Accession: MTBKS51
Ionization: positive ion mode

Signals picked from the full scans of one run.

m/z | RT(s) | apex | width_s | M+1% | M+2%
145.935 | 13 | 4.0e1 | 11 | - | -
128.958 | 26 | 6.2e1 | 6 | 10 | -
128.956 | 33 | 6.2e1 | 14 | - | -
112.118 | 41 | 5.0e1 | 4 | - | -
129.145 | 42 | 5.7e1 | 5 | - | -
231.921 | 42 | 4.1e1 | 4 | - | -
641.881 | 43 | 1.4e2 | 3 | - | -
123.046 | 43 | 8.9e1 | 5 | - | -
412.929 | 43 | 8.7e1 | 3 | - | -
125.993 | 43 | 7.4e1 | 4 | - | -
411.931 | 43 | 7.3e1 | 3 | - | -
222.913 | 43 | 6.7e1 | 3 | - | -
270.953 | 43 | 6.5e1 | 3 | - | -
300.908 | 43 | 3.9e1 | 3 | - | -
224.997 | 43 | 1.9e2 | 4 | - | -
151.042 | 43 | 1.8e2 | 4 | - | -
114.992 | 43 | 1.8e2 | 4 | - | -
639.888 | 43 | 1.6e2 | 3 | - | -
382.934 | 43 | 1.5e2 | 4 | - | -
268.954 | 43 | 1.5e2 | 4 | - | -
202.979 | 43 | 1.4e2 | 3 | - | -
384.931 | 43 | 1.4e2 | 3 | - | -
201.981 | 43 | 1.3e2 | 4 | - | -
263.940 | 43 | 1.2e2 | 4 | 21 | 70
410.929 | 43 | 1.1e2 | 4 | - | -
183.972 | 43 | 1.1e2 | 4 | - | -
642.881 | 43 | 9.9e1 | 3 | - | -
110.271 | 43 | 9.0e1 | 3 | - | -
526.904 | 43 | 7.8e1 | 3 | - | -
100.029 | 43 | 7.6e1 | 4 | - | -
224.913 | 43 | 6.5e1 | 3 | - | -
105.008 | 43 | 6.4e1 | 4 | - | -
255.944 | 43 | 5.9e1 | 4 | - | -
110.317 | 43 | 5.9e1 | 2 | - | -
214.919 | 43 | 5.9e1 | 5 | - | -
129.034 | 43 | 5.9e1 | 4 | - | -
452.890 | 43 | 5.3e1 | 3 | - | -
153.958 | 43 | 4.7e1 | 4 | - | -
654.863 | 43 | 4.3e1 | 3 | - | -
152.044 | 43 | 4.2e1 | 4 | - | -
130.024 | 43 | 4.1e1 | 3 | - | -
225.996 | 44 | 1.7e2 | 4 | - | -
149.961 | 44 | 9.6e1 | 4 | - | -
426.900 | 44 | 6.9e1 | 3 | - | -
133.005 | 44 | 6.4e1 | 4 | - | -
643.876 | 44 | 5.7e1 | 3 | - | -
525.906 | 44 | 5.2e1 | 3 | - | -
242.007 | 44 | 4.6e1 | 3 | - | -
267.937 | 44 | 6.0e1 | 4 | - | -
374.815 | 47 | 2.0e2 | 3 | - | -
1144.381 | 47 | 1.9e2 | 2 | - | -
962.528 | 47 | 1.7e2 | 4 | - | -
294.851 | 47 | 1.5e2 | 3 | - | -
1390.291 | 47 | 1.1e2 | 2 | - | -
1093.436 | 47 | 9.4e1 | 3 | - | -
1176.388 | 48 | 1.3e2 | 2 | - | -
1210.360 | 48 | 1.0e2 | 2 | - | -
1186.367 | 48 | 9.3e1 | 2 | - | -
1087.436 | 48 | 7.4e1 | 2 | - | -
335.000 | 49 | 2.1e2 | 2 | - | -
324.968 | 49 | 8.9e1 | 2 | - | -
222.037 | 50 | 1.1e2 | 2 | - | -
322.976 | 50 | 8.6e1 | 2 | - | -
240.873 | 50 | 2.0e2 | 2 | - | -
174.900 | 50 | 1.6e2 | 6 | - | -
341.822 | 50 | 1.2e2 | 2 | - | -
131.060 | 50 | 9.2e1 | 2 | - | -
348.780 | 50 | 8.8e1 | 2 | - | -
133.066 | 50 | 6.5e1 | 3 | - | -
104.360 | 51 | 1.1e2 | 2 | - | -
104.406 | 51 | 6.7e1 | 2 | - | -
270.211 | 51 | 6.6e1 | 3 | - | -
102.058 | 51 | 9.2e1 | 3 | - | -
120.070 | 51 | 4.5e1 | 4 | - | -
214.067 | 52 | 8.6e1 | 3 | - | -
159.081 | 52 | 1.0e2 | 3 | - | -
263.093 | 53 | 9.6e1 | 6 | - | -
219.034 | 53 | 7.1e1 | 5 | - | -
605.023 | 53 | 5.3e1 | 5 | - | -
265.022 | 55 | 9.2e1 | 9 | - | -
723.194 | 55 | 2.0e2 | 3 | - | -
620.241 | 55 | 1.0e2 | 2 | - | -
584.129 | 56 | 1.9e2 | 2 | - | -
819.107 | 56 | 1.9e2 | 3 | - | -
820.100 | 56 | 1.8e2 | 2 | - | -
117.078 | 56 | 1.8e2 | 4 | - | -
127.045 | 56 | 1.3e2 | 3 | - | -
124.044 | 56 | 9.2e1 | 3 | - | -
145.056 | 56 | 8.9e1 | 3 | - | -
683.148 | 56 | 8.7e1 | 3 | - | -
505.171 | 56 | 8.4e1 | 2 | - | -
163.067 | 56 | 7.3e1 | 3 | - | -
671.034 | 56 | 5.2e1 | 3 | - | -
1088.142 | 56 | 4.3e1 | 3 | - | -
462.002 | 56 | 1.9e2 | 3 | - | -
490.176 | 56 | 1.8e2 | 3 | - | -
612.169 | 56 | 1.5e2 | 3 | 55 | 39
482.111 | 56 | 1.4e2 | 3 | - | -
261.046 | 56 | 1.1e2 | 5 | - | -
952.988 | 56 | 1.1e2 | 3 | - | -
